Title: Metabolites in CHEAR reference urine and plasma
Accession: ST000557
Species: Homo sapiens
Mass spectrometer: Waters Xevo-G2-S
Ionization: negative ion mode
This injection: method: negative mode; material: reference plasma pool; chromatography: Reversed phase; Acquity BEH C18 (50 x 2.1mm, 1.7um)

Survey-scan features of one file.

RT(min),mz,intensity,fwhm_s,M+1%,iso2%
4.52,723.942,3.9e3,8,-,-
4.52,1158.947,3.5e3,34,-,-
4.52,1180.966,3.5e3,13,-,-
4.52,338.995,3.2e3,6,-,-
4.52,373.009,3.2e3,10,-,-
4.52,348.999,2.7e3,8,-,-
4.52,1157.969,2.3e3,14,-,-
4.52,1068.956,2.3e3,25,-,-
4.52,1179.047,2.2e3,9,-,-
4.52,304.984,2.1e3,6,-,-
4.52,1079.043,2.1e3,18,-,-
4.52,1187.896,2.0e3,6,-,-
4.54,1134.001,1.4e4,10,-,-
4.54,1177.060,8.4e3,10,-,-
4.54,1131.862,4.6e3,46,-,-
4.54,426.973,3.6e3,10,-,-
4.54,1146.982,2.8e3,23,-,-
4.54,1036.854,2.8e3,16,-,-
4.54,1175.059,2.7e3,25,-,-
4.54,687.939,2.4e3,14,-,-
4.54,306.995,2.3e3,14,-,-
4.54,1150.969,2.1e3,34,-,-
4.55,1129.951,9.2e3,22,-,-
4.55,1133.946,5.3e3,7,-,-
4.55,495.881,4.6e3,5,-,-
4.55,228.991,4.2e3,11,-,-
4.55,343.831,3.9e3,10,-,-
4.55,536.023,3.8e3,14,-,-
4.55,341.935,3.6e3,11,-,-
4.55,231.958,3.5e3,5,-,-
4.55,686.022,3.4e3,14,-,-
4.55,778.891,3.3e3,10,-,-
4.55,299.003,3.1e3,11,-,-
4.55,809.987,2.8e3,10,-,-
4.55,288.990,2.3e3,5,-,-
4.55,842.898,2.1e3,16,-,-
4.57,1150.023,8.1e3,43,-,-
4.57,708.987,6.3e3,16,-,-
4.57,379.972,6.0e3,43,-,-
4.57,344.912,5.8e3,13,-,-
4.57,254.020,4.7e3,7,-,-
4.57,1057.999,2.5e3,20,-,-
4.57,688.766,2.3e3,17,-,-
4.57,1175.939,2.2e3,7,-,-
4.57,540.955,2.1e3,8,-,-
4.57,876.875,2.1e3,13,-,-
4.59,1129.998,1.3e4,21,-,-
4.59,1037.018,7.6e3,37,-,-
4.59,1186.906,5.3e3,20,-,-
4.59,809.947,5.0e3,11,-,-
4.59,255.012,4.4e3,8,-,-
4.59,258.028,4.3e3,12,-,-
4.59,275.000,3.4e3,8,-,-
4.59,1155.928,3.0e3,16,-,-
4.59,214.987,2.9e3,12,-,-
4.59,830.944,2.4e3,6,-,-
4.59,1183.931,2.3e3,13,-,-
4.59,1191.965,2.0e3,5,-,-
4.60,722.974,7.4e3,16,-,-
4.60,785.961,7.1e3,24,-,-
4.60,299.954,4.1e3,9,-,-
4.60,712.988,3.7e3,6,-,-
4.60,1053.983,3.2e3,5,-,-
4.60,1087.892,3.1e3,32,-,-
4.60,271.968,2.7e3,7,-,-
4.60,303.016,2.6e3,19,-,-
4.60,884.964,2.3e3,9,-,-
4.60,359.991,2.2e3,10,-,-
4.60,645.014,2.1e3,19,-,-
4.60,307.007,1.9e3,9,-,-
4.62,840.872,9.0e3,26,-,-
4.62,789.961,6.7e3,26,-,-
4.62,1149.973,4.7e3,35,-,-
4.62,1071.989,4.6e3,10,-,-
4.62,786.846,4.4e3,18,-,-
4.62,841.918,3.6e3,10,-,-
4.62,1069.942,3.3e3,10,-,-
4.62,721.937,3.1e3,18,-,-
4.62,299.019,2.9e3,12,-,-
4.62,982.897,2.3e3,14,-,-
4.62,1006.060,2.2e3,14,-,-
4.62,686.889,2.1e3,8,-,-
4.62,782.963,1.9e3,6,-,-
4.64,1151.980,5.7e3,28,50,-
4.64,725.993,4.1e3,5,-,-
4.64,231.955,3.8e3,11,-,-
4.64,255.987,3.6e3,23,-,-
4.64,271.985,3.2e3,5,-,-
4.64,1152.953,3.1e3,12,-,-
4.64,838.917,2.3e3,20,-,-
4.64,286.991,2.2e3,11,-,-
4.64,272.990,2.1e3,9,-,-
4.66,1177.039,1.1e4,11,44,-
4.66,1055.954,8.5e3,31,-,-
4.66,1057.012,5.7e3,30,-,-
4.66,593.885,4.5e3,12,-,-
4.66,1103.002,2.3e3,8,-,-
4.68,840.909,1.2e4,26,-,-
4.68,302.017,1.0e4,12,-,-
4.68,1185.920,9.0e3,29,26,-
